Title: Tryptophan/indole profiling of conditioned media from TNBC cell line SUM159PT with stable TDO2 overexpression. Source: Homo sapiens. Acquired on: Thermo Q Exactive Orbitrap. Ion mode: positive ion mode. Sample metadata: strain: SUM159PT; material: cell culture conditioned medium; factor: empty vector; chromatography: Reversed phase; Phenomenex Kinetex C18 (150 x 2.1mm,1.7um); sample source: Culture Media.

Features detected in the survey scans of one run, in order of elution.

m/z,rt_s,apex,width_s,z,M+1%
348.946,250,7.4e4,8,-,-
303.058,250,5.0e4,8,-,-
77.001,250,3.9e4,4,-,-
199.977,250,3.4e4,6,-,-
127.075,250,3.3e4,5,-,-
102.509,250,3.2e4,1,-,-
276.896,250,1.0e5,10,-,-
230.982,250,9.8e4,8,-,-
159.962,250,9.8e4,17,-,-
124.043,250,7.2e4,2,-,-
149.966,250,5.3e4,15,-,-
191.996,250,4.0e4,8,-,-
190.003,250,3.9e4,7,-,-
70.958,250,3.5e4,3,-,-
171.005,250,3.1e4,2,-,-
242.982,250,3.1e4,3,-,-
111.055,250,2.9e4,4,-,-
212.986,250,2.9e4,2,-,-
163.998,251,6.7e4,13,-,-
357.951,251,5.6e4,10,-,-
89.002,251,3.9e4,5,-,-
187.956,251,3.4e4,6,-,-
255.231,251,2.9e4,2,-,-
238.927,251,2.8e4,22,-,-
301.473,251,2.9e5,15,-,-
72.937,251,1.8e5,6,-,-
267.901,251,6.9e4,5,-,-
145.929,251,4.9e4,13,-,-
156.976,251,4.4e4,2,-,-
172.993,251,4.3e4,6,-,-
179.990,251,3.7e4,4,-,-
151.950,251,3.7e4,10,-,-
192.061,251,3.5e4,1,-,-
180.159,251,3.3e4,6,-,-
89.011,251,2.9e4,3,-,-
144.065,252,3.3e4,8,-,-
208.943,252,2.7e4,2,-,-
115.968,252,3.0e4,3,-,-
199.996,252,2.8e4,3,-,-
158.081,252,2.8e4,4,-,-
199.180,253,3.1e4,3,-,-
360.904,253,4.8e4,21,-,-
158.954,253,3.6e4,2,-,-
211.131,253,2.9e4,3,-,-
91.542,253,2.5e4,2,-,-
128.971,253,5.1e4,29,-,-
90.507,254,3.3e5,9,-,-
182.977,254,7.0e4,6,-,-
182.977,254,5.4e4,6,-,-
182.993,254,4.7e4,7,-,-
225.015,254,3.8e4,5,-,-
83.063,254,9.7e4,5,-,-
124.044,254,3.4e4,4,-,-
183.982,254,2.4e4,2,-,-
170.985,255,2.1e5,23,-,-
72.937,255,1.9e5,14,-,-
94.546,255,1.7e5,8,-,-
154.985,255,1.5e5,8,-,-
146.961,255,6.6e4,26,-,-
143.959,255,5.2e4,35,-,-
125.972,255,3.8e4,4,-,-
166.004,255,3.6e4,4,-,-
77.001,255,3.5e4,6,-,-
78.999,255,3.2e4,9,-,-
208.943,255,3.1e4,3,-,-
115.017,255,3.1e4,5,-,-
124.977,255,3.1e4,3,-,-
70.958,255,3.0e4,2,-,-
259.894,255,2.9e4,7,-,-
127.023,255,2.6e4,5,-,-
100.510,256,4.2e5,40,-,-
188.978,256,2.9e4,5,-,-
127.086,256,2.8e4,3,-,-
133.101,256,2.7e4,29,-,-
191.956,256,2.6e4,6,-,-
98.955,256,2.6e4,3,-,-
182.993,256,6.5e4,6,-,-
124.041,256,6.3e4,5,-,-
202.029,256,3.1e4,11,-,-
101.011,256,3.0e4,2,-,-
157.086,256,2.4e4,3,-,-
191.996,256,2.7e4,5,-,-
108.015,256,2.7e4,3,-,-
123.080,256,2.4e4,4,-,-
185.023,256,2.2e4,2,-,-
114.558,257,2.9e4,4,-,-
158.954,258,2.9e4,12,-,-
86.084,258,2.6e4,13,-,-
99.015,258,2.3e4,3,-,-
115.964,258,4.9e5,2,-,-
110.016,258,1.3e5,8,-,-
94.547,258,7.9e4,7,-,-
182.978,258,4.1e4,3,-,-
227.011,258,3.0e4,8,-,-
169.006,258,2.8e4,5,-,-
105.016,258,2.3e4,4,-,-
118.065,259,2.3e4,5,-,-
127.075,260,3.7e4,9,-,-
225.015,260,3.2e4,2,-,-
156.994,260,2.8e4,5,-,-
